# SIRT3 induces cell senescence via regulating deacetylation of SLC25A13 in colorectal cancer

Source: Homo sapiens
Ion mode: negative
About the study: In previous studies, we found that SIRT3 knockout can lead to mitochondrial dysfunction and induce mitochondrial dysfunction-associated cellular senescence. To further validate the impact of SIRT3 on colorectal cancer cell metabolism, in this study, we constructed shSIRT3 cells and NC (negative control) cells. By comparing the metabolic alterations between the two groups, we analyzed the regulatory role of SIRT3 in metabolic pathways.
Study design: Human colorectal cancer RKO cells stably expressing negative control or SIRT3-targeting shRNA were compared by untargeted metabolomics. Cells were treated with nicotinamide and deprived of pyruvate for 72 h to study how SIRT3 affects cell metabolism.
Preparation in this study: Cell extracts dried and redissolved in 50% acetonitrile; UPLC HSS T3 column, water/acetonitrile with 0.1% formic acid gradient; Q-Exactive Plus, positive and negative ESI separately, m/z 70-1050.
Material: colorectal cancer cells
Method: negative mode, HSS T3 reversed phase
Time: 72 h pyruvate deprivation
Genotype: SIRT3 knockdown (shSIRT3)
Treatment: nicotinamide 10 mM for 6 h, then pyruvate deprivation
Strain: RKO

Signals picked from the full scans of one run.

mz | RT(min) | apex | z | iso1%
329.232 | 12.53 | 3.0e5 | - | -
322.238 | 12.53 | 2.9e5 | - | -
369.251 | 12.53 | 2.9e5 | - | -
118.931 | 12.53 | 2.9e5 | - | -
728.520 | 12.53 | 2.7e5 | - | -
227.128 | 12.53 | 2.3e5 | - | -
672.495 | 12.53 | 2.1e5 | - | -
698.510 | 12.53 | 2.1e5 | - | -
321.242 | 12.53 | 2.0e5 | - | -
98.947 | 12.53 | 2.0e5 | - | -
300.199 | 12.53 | 1.9e5 | - | -
582.281 | 12.53 | 1.9e5 | - | -
770.566 | 12.53 | 1.9e5 | - | -
402.144 | 12.53 | 1.8e5 | - | -
301.120 | 12.53 | 1.8e5 | - | -
154.049 | 12.53 | 1.7e5 | - | -
161.081 | 12.53 | 1.7e5 | - | -
646.425 | 12.55 | 2.2e6 | 1 | 50
313.237 | 12.55 | 2.0e6 | 1 | 22
142.927 | 12.55 | 1.8e6 | - | -
340.248 | 12.55 | 1.7e6 | 1 | 18
722.511 | 12.55 | 1.5e6 | 1 | 41
700.526 | 12.55 | 1.4e6 | 1 | 48
101.932 | 12.55 | 1.4e6 | - | -
766.537 | 12.55 | 1.3e6 | 1 | 43
383.290 | 12.55 | 1.1e6 | 1 | 24
398.253 | 12.55 | 1.0e6 | - | -
740.521 | 12.55 | 9.7e5 | 1 | 51
295.227 | 12.55 | 8.0e5 | - | -
750.543 | 12.55 | 7.5e5 | 1 | 52
133.922 | 12.55 | 7.0e5 | - | -
171.101 | 12.55 | 6.9e5 | - | -
738.506 | 12.55 | 6.7e5 | 1 | 37
366.263 | 12.55 | 6.4e5 | - | -
98.937 | 12.55 | 6.1e5 | - | -
748.520 | 12.55 | 6.1e5 | - | -
475.287 | 12.55 | 5.4e5 | - | -
327.216 | 12.55 | 5.2e5 | - | -
377.271 | 12.55 | 4.0e5 | - | -
199.096 | 12.55 | 3.7e5 | - | -
315.253 | 12.55 | 3.4e5 | - | -
692.617 | 12.55 | 2.8e5 | - | -
355.235 | 12.55 | 2.5e5 | - | -
481.255 | 12.55 | 2.5e5 | - | -
157.085 | 12.55 | 2.5e5 | - | -
736.489 | 12.55 | 2.4e5 | - | -
463.282 | 12.55 | 2.4e5 | - | -
762.503 | 12.55 | 2.4e5 | 1 | 66
172.096 | 12.55 | 2.1e5 | - | -
289.067 | 12.55 | 2.1e5 | - | -
341.195 | 12.55 | 2.0e5 | - | -
437.266 | 12.55 | 1.9e5 | - | -
204.088 | 12.55 | 1.9e5 | - | -
186.112 | 12.55 | 1.8e5 | - | -
426.170 | 12.55 | 1.7e5 | - | -
309.206 | 12.55 | 1.7e5 | - | -
326.232 | 12.56 | 9.6e5 | - | -
327.253 | 12.56 | 9.2e5 | 1 | 20
130.927 | 12.56 | 4.4e5 | - | -
379.178 | 12.56 | 4.0e5 | - | -
115.960 | 12.56 | 3.1e5 | - | -
309.243 | 12.56 | 2.8e5 | - | -
115.925 | 12.56 | 2.7e5 | - | -
141.018 | 12.56 | 2.2e5 | - | -
250.144 | 12.56 | 2.0e5 | - | -
134.920 | 12.56 | 1.9e5 | - | -
218.102 | 12.56 | 1.8e5 | - | -
134.045 | 12.58 | 2.0e6 | - | -
142.049 | 12.58 | 1.2e6 | - | -
144.065 | 12.58 | 8.7e5 | - | -
215.127 | 12.58 | 2.5e5 | - | -
594.339 | 12.58 | 1.9e5 | - | -
85.028 | 12.58 | 1.9e5 | - | -
103.002 | 12.58 | 1.6e5 | - | -
388.154 | 12.59 | 2.1e6 | 1 | 29
134.893 | 12.59 | 1.7e6 | - | -
323.170 | 12.59 | 1.0e6 | - | -
257.211 | 12.59 | 2.4e5 | - | -
397.306 | 12.61 | 2.1e6 | - | -
384.274 | 12.61 | 4.0e5 | - | -
541.332 | 12.61 | 1.7e5 | - | -
183.933 | 12.63 | 1.1e6 | - | -
156.028 | 12.63 | 2.9e5 | - | -
85.002 | 12.64 | 1.7e6 | - | -
116.033 | 12.64 | 1.3e6 | - | -
103.038 | 12.64 | 2.1e5 | - | -
139.013 | 12.64 | 1.6e5 | - | -
409.306 | 12.66 | 2.5e5 | - | -
106.035 | 12.67 | 1.7e5 | - | -
407.188 | 12.71 | 1.7e5 | - | -
130.039 | 12.74 | 1.0e6 | - | -
319.227 | 12.74 | 7.4e5 | - | -
91.028 | 12.74 | 2.0e5 | - | -
750.525 | 12.76 | 3.1e5 | 1 | 55
257.211 | 12.79 | 2.5e5 | - | -
99.043 | 12.79 | 1.7e5 | - | -
342.263 | 12.81 | 3.1e5 | - | -
84.949 | 12.82 | 2.0e6 | - | -
131.035 | 12.82 | 1.3e6 | 1 | 9
130.039 | 12.82 | 9.9e5 | - | -
401.141 | 12.82 | 8.2e5 | - | -
194.972 | 12.82 | 5.4e5 | - | -
381.194 | 12.82 | 4.8e5 | - | -
427.199 | 12.82 | 3.1e5 | - | -
301.216 | 12.84 | 1.1e6 | 1 | 22
203.938 | 12.84 | 2.5e5 | - | -
96.836 | 12.84 | 2.4e5 | - | -
84.949 | 12.89 | 1.9e6 | - | -
99.924 | 12.89 | 1.7e6 | - | -
271.227 | 12.89 | 1.3e6 | 1 | 17
205.965 | 12.89 | 5.3e5 | - | -
255.195 | 12.90 | 7.0e5 | - | -
131.035 | 12.92 | 9.4e5 | - | -
517.185 | 12.94 | 5.1e5 | - | -
377.141 | 12.94 | 2.2e5 | - | -
228.993 | 12.96 | 1.6e5 | - | -
84.949 | 12.99 | 2.1e6 | - | -
115.914 | 12.99 | 2.3e5 | - | -
277.216 | 12.99 | 1.7e5 | - | -
297.242 | 13.00 | 1.1e6 | 1 | 18
523.347 | 13.00 | 6.0e5 | 1 | 39
94.003 | 13.00 | 4.3e5 | - | -
147.029 | 13.00 | 1.6e5 | - | -
343.226 | 13.02 | 4.0e5 | - | -
400.248 | 13.02 | 2.4e5 | - | -
359.222 | 13.02 | 1.7e5 | - | -
141.019 | 13.02 | 1.7e5 | - | -
104.024 | 13.04 | 2.8e5 | - | -
106.043 | 13.04 | 2.4e5 | - | -
131.035 | 13.05 | 1.6e6 | - | -
196.970 | 13.05 | 2.3e5 | - | -
275.010 | 13.05 | 2.1e5 | - | -
146.054 | 13.05 | 2.0e5 | - | -
84.007 | 13.07 | 2.0e6 | 1 | 6
154.013 | 13.07 | 1.9e5 | - | -
112.984 | 13.10 | 2.1e6 | - | -
131.035 | 13.14 | 1.9e6 | - | -
134.034 | 13.14 | 8.5e5 | - | -
169.050 | 13.14 | 3.4e5 | - | -
202.072 | 13.14 | 3.1e5 | - | -
446.375 | 13.14 | 2.5e5 | - | -
106.035 | 13.14 | 2.3e5 | - | -
338.269 | 13.14 | 2.3e5 | - | -
134.058 | 13.14 | 2.2e5 | - | -
141.019 | 13.14 | 2.1e5 | - | -
106.042 | 13.14 | 2.1e5 | - | -
230.067 | 13.14 | 1.8e5 | - | -
146.071 | 13.14 | 1.7e5 | - | -
126.018 | 13.14 | 1.6e5 | - | -
227.200 | 13.15 | 2.3e5 | - | -
91.028 | 13.17 | 1.9e5 | - | -
376.248 | 13.19 | 1.8e6 | 1 | 21
335.222 | 13.19 | 1.2e6 | - | -
317.211 | 13.19 | 1.1e6 | - | -
388.248 | 13.19 | 6.8e5 | - | -
333.206 | 13.19 | 4.1e5 | - | -
390.227 | 13.19 | 3.4e5 | - | -
432.159 | 13.19 | 2.8e5 | - | -
750.539 | 13.19 | 2.7e5 | - | -
427.298 | 13.19 | 2.0e5 | - | -
599.498 | 13.19 | 1.7e5 | - | -
374.232 | 13.20 | 1.7e6 | 1 | 25
319.227 | 13.20 | 1.4e6 | 1 | 21
165.018 | 13.20 | 8.6e5 | - | -
360.253 | 13.20 | 5.5e5 | - | -
360.217 | 13.20 | 4.6e5 | - | -
358.238 | 13.20 | 4.0e5 | - | -
404.243 | 13.20 | 3.8e5 | - | -
349.237 | 13.20 | 3.1e5 | - | -
133.012 | 13.20 | 2.3e5 | - | -
367.212 | 13.20 | 2.1e5 | - | -
133.922 | 13.22 | 5.3e5 | - | -
123.900 | 13.22 | 2.3e5 | - | -
327.289 | 13.22 | 1.9e5 | - | -
112.002 | 13.22 | 1.9e5 | - | -
117.917 | 13.23 | 2.1e6 | - | -
324.217 | 13.23 | 1.7e6 | - | -
134.045 | 13.23 | 1.6e6 | - | -
326.232 | 13.23 | 1.6e6 | - | -
353.199 | 13.23 | 1.6e6 | 1 | 20
142.927 | 13.23 | 1.4e6 | - | -
314.215 | 13.23 | 1.1e6 | 1 | 28
101.932 | 13.23 | 1.0e6 | - | -
285.206 | 13.23 | 1.0e6 | - | -
744.560 | 13.23 | 1.0e6 | - | -
312.217 | 13.23 | 9.0e5 | - | -
582.508 | 13.23 | 7.7e5 | 1 | 50
310.201 | 13.23 | 7.5e5 | - | -
692.617 | 13.23 | 7.4e5 | 1 | 50
171.101 | 13.23 | 7.0e5 | - | -
377.271 | 13.23 | 6.6e5 | 1 | 37
283.190 | 13.23 | 6.5e5 | - | -
337.204 | 13.23 | 5.7e5 | - | -
370.222 | 13.23 | 5.7e5 | - | -
690.602 | 13.23 | 5.3e5 | - | -
338.232 | 13.23 | 5.0e5 | - | -
284.222 | 13.23 | 4.5e5 | - | -
199.096 | 13.23 | 4.1e5 | - | -
267.196 | 13.23 | 4.0e5 | - | -
318.254 | 13.23 | 3.8e5 | - | -
296.222 | 13.23 | 3.6e5 | - | -
212.093 | 13.23 | 3.1e5 | - | -
278.211 | 13.23 | 2.8e5 | - | -
299.258 | 13.23 | 2.7e5 | - | -
130.927 | 13.23 | 2.4e5 | - | -
177.076 | 13.23 | 2.1e5 | - | -
204.088 | 13.23 | 2.1e5 | - | -
281.066 | 13.23 | 2.0e5 | - | -
356.262 | 13.23 | 1.9e5 | - | -
340.212 | 13.23 | 1.8e5 | - | -
353.141 | 13.25 | 2.0e6 | 1 | 26
253.216 | 13.25 | 1.8e6 | 1 | 19
329.247 | 13.25 | 8.6e5 | - | -
370.295 | 13.25 | 5.0e5 | - | -
298.201 | 13.25 | 4.6e5 | - | -
299.222 | 13.25 | 4.4e5 | - | -
114.934 | 13.25 | 2.9e5 | - | -
382.144 | 13.25 | 2.5e5 | - | -
418.258 | 13.25 | 2.4e5 | - | -
78.917 | 13.25 | 2.4e5 | - | -
200.056 | 13.25 | 2.2e5 | - | -
152.045 | 13.25 | 2.1e5 | - | -
429.172 | 13.27 | 1.7e6 | 1 | 27
200.093 | 13.27 | 3.5e5 | - | -
237.088 | 13.27 | 2.7e5 | - | -
223.072 | 13.27 | 2.6e5 | - | -
183.066 | 13.27 | 2.5e5 | - | -
141.019 | 13.27 | 2.3e5 | - | -
224.093 | 13.27 | 2.2e5 | - | -
125.023 | 13.27 | 2.0e5 | - | -
162.066 | 13.27 | 1.9e5 | - | -
158.034 | 13.27 | 1.9e5 | - | -
188.092 | 13.27 | 1.8e5 | - | -
130.039 | 13.28 | 1.6e6 | - | -
118.039 | 13.28 | 1.3e6 | - | -
120.055 | 13.28 | 1.2e6 | - | -
157.050 | 13.28 | 1.2e6 | 1 | 12
121.050 | 13.28 | 1.1e6 | - | -
90.008 | 13.28 | 1.1e6 | - | -
133.050 | 13.28 | 1.1e6 | - | -
132.055 | 13.28 | 1.1e6 | - | -
172.061 | 13.28 | 9.5e5 | - | -
171.066 | 13.28 | 8.3e5 | - | -
116.024 | 13.28 | 6.7e5 | - | -
213.088 | 13.28 | 6.7e5 | - | -
198.077 | 13.28 | 6.5e5 | - | -
184.061 | 13.28 | 5.7e5 | - | -
144.055 | 13.28 | 4.1e5 | - | -
89.013 | 13.28 | 3.5e5 | - | -
107.036 | 13.28 | 3.5e5 | - | -
158.045 | 13.28 | 3.4e5 | - | -
120.018 | 13.28 | 3.3e5 | - | -
210.077 | 13.28 | 3.1e5 | - | -
173.045 | 13.28 | 3.0e5 | - | -
252.099 | 13.28 | 2.9e5 | - | -
187.061 | 13.28 | 2.9e5 | - | -
196.061 | 13.28 | 2.6e5 | - | -
155.034 | 13.28 | 2.5e5 | - | -
176.045 | 13.28 | 2.4e5 | - | -
84.027 | 13.28 | 2.4e5 | - | -
166.060 | 13.28 | 2.1e5 | - | -
239.104 | 13.28 | 2.1e5 | - | -
119.023 | 13.28 | 2.1e5 | - | -
146.054 | 13.28 | 2.1e5 | - | -
182.045 | 13.28 | 2.1e5 | - | -
134.058 | 13.28 | 2.0e5 | - | -
133.039 | 13.28 | 2.0e5 | - | -
227.104 | 13.28 | 2.0e5 | - | -
199.072 | 13.28 | 1.9e5 | - | -
142.039 | 13.28 | 1.8e5 | - | -
174.077 | 13.28 | 1.8e5 | - | -
216.088 | 13.28 | 1.8e5 | - | -
190.072 | 13.28 | 1.7e5 | - | -
207.087 | 13.28 | 1.7e5 | - | -
148.061 | 13.28 | 1.6e5 | - | -
191.056 | 13.30 | 1.2e6 | - | -
110.034 | 13.30 | 1.1e6 | - | -
186.077 | 13.30 | 9.4e5 | - | -
196.970 | 13.30 | 3.7e5 | - | -
275.010 | 13.30 | 3.2e5 | - | -
211.072 | 13.30 | 2.7e5 | - | -
196.024 | 13.30 | 2.4e5 | - | -
214.072 | 13.30 | 2.0e5 | - | -
205.936 | 13.30 | 2.0e5 | - | -
460.309 | 13.30 | 1.6e5 | - | -
358.241 | 13.35 | 5.6e5 | - | -
368.243 | 13.37 | 1.9e6 | - | -
350.232 | 13.37 | 1.6e6 | - | -
352.248 | 13.37 | 1.5e6 | - | -
311.222 | 13.37 | 6.8e5 | - | -
146.920 | 13.37 | 6.8e5 | - | -
165.017 | 13.37 | 6.1e5 | - | -
364.248 | 13.37 | 5.5e5 | - | -
293.211 | 13.37 | 5.2e5 | - | -
295.227 | 13.37 | 4.8e5 | - | -
175.061 | 13.37 | 4.6e5 | - | -
199.096 | 13.37 | 4.4e5 | - | -
554.477 | 13.37 | 3.5e5 | 1 | 37
408.159 | 13.37 | 3.2e5 | - | -
344.269 | 13.37 | 3.2e5 | - | -
188.056 | 13.37 | 2.7e5 | - | -
691.605 | 13.37 | 2.5e5 | - | -
232.083 | 13.37 | 2.1e5 | - | -
313.237 | 13.37 | 2.1e5 | - | -
105.044 | 13.37 | 2.0e5 | - | -
213.112 | 13.37 | 1.8e5 | - | -
203.056 | 13.37 | 1.7e5 | - | -
746.508 | 13.37 | 1.7e5 | - | -
97.002 | 13.37 | 1.6e5 | - | -
131.035 | 13.38 | 2.1e6 | 1 | 6
279.232 | 13.38 | 1.2e6 | 1 | 19
92.024 | 13.38 | 9.5e5 | - | -
122.034 | 13.38 | 8.7e5 | - | -
163.061 | 13.38 | 7.8e5 | - | -
147.066 | 13.38 | 7.3e5 | - | -
108.018 | 13.38 | 6.0e5 | - | -
93.008 | 13.38 | 5.2e5 | - | -
225.088 | 13.38 | 4.6e5 | - | -
98.937 | 13.38 | 4.4e5 | - | -
149.045 | 13.38 | 4.1e5 | - | -
91.028 | 13.38 | 4.0e5 | - | -
150.029 | 13.38 | 4.0e5 | - | -
104.024 | 13.38 | 3.7e5 | - | -
132.018 | 13.38 | 3.4e5 | - | -
115.923 | 13.38 | 3.4e5 | - | -
115.915 | 13.38 | 3.4e5 | - | -
161.082 | 13.38 | 2.9e5 | - | -
159.029 | 13.38 | 2.7e5 | - | -
218.067 | 13.38 | 2.6e5 | - | -
141.019 | 13.38 | 2.6e5 | - | -
160.050 | 13.38 | 2.4e5 | - | -
285.242 | 13.38 | 2.4e5 | - | -
189.076 | 13.38 | 2.4e5 | - | -
146.034 | 13.38 | 2.4e5 | - | -
160.061 | 13.38 | 2.3e5 | - | -
165.040 | 13.38 | 2.2e5 | - | -
115.878 | 13.38 | 2.0e5 | - | -
248.972 | 13.40 | 7.3e5 | - | -
658.387 | 13.40 | 1.6e5 | - | -
429.172 | 13.42 | 5.5e5 | - | -
183.933 | 13.42 | 5.4e5 | - | -
329.247 | 13.42 | 5.3e5 | - | -
136.890 | 13.42 | 2.8e5 | - | -
134.893 | 13.43 | 8.2e5 | - | -
194.972 | 13.43 | 7.6e5 | - | -
205.965 | 13.43 | 3.6e5 | - | -
203.938 | 13.45 | 3.7e5 | - | -
269.121 | 13.46 | 2.0e6 | - | -
904.615 | 13.46 | 1.8e6 | 1 | 58
275.168 | 13.46 | 1.7e6 | - | -
173.925 | 13.46 | 1.6e6 | - | -
865.499 | 13.46 | 1.5e6 | 1 | 53
353.214 | 13.46 | 1.4e6 | - | -
309.173 | 13.46 | 1.4e6 | - | -
773.532 | 13.46 | 9.7e5 | - | -
367.230 | 13.46 | 9.2e5 | - | -
828.573 | 13.46 | 8.8e5 | 1 | 46
397.225 | 13.46 | 8.7e5 | - | -
417.209 | 13.46 | 7.9e5 | - | -
323.167 | 13.46 | 7.4e5 | - | -
489.276 | 13.46 | 7.2e5 | - | -
832.598 | 13.46 | 6.5e5 | 1 | 32
878.600 | 13.46 | 6.3e5 | - | -
826.557 | 13.46 | 5.9e5 | 1 | 37
902.636 | 13.46 | 5.5e5 | - | -
118.925 | 13.46 | 5.3e5 | - | -
821.564 | 13.46 | 4.5e5 | - | -
421.225 | 13.46 | 3.7e5 | - | -
746.502 | 13.46 | 3.0e5 | - | -
747.494 | 13.46 | 3.0e5 | - | -
98.947 | 13.46 | 2.7e5 | - | -
89.399 | 13.46 | 2.2e5 | - | -
187.940 | 13.48 | 2.0e6 | - | -
351.866 | 13.48 | 1.9e6 | - | -
145.940 | 13.48 | 1.7e6 | - | -
323.871 | 13.48 | 1.6e6 | - | -
359.844 | 13.48 | 1.4e6 | - | -
232.930 | 13.48 | 1.3e6 | 1 | 15
206.920 | 13.48 | 1.3e6 | - | -
509.287 | 13.48 | 1.3e6 | - | -
211.913 | 13.48 | 1.2e6 | - | -
619.219 | 13.48 | 1.2e6 | - | -
481.255 | 13.48 | 1.1e6 | - | -
102.921 | 13.48 | 9.9e5 | - | -
353.862 | 13.48 | 8.9e5 | - | -
595.287 | 13.48 | 8.8e5 | - | -
390.870 | 13.48 | 8.4e5 | - | -
129.974 | 13.48 | 8.0e5 | - | -
555.271 | 13.48 | 7.9e5 | - | -
191.945 | 13.48 | 7.4e5 | - | -
709.608 | 13.48 | 7.4e5 | - | -
229.936 | 13.48 | 7.3e5 | - | -
348.869 | 13.48 | 7.1e5 | - | -
762.560 | 13.48 | 6.4e5 | 1 | 44
558.281 | 13.48 | 5.2e5 | - | -
552.272 | 13.48 | 5.0e5 | - | -
582.282 | 13.48 | 4.9e5 | 1 | 45
507.271 | 13.48 | 4.6e5 | - | -
861.546 | 13.48 | 4.1e5 | - | -
536.297 | 13.48 | 3.8e5 | - | -
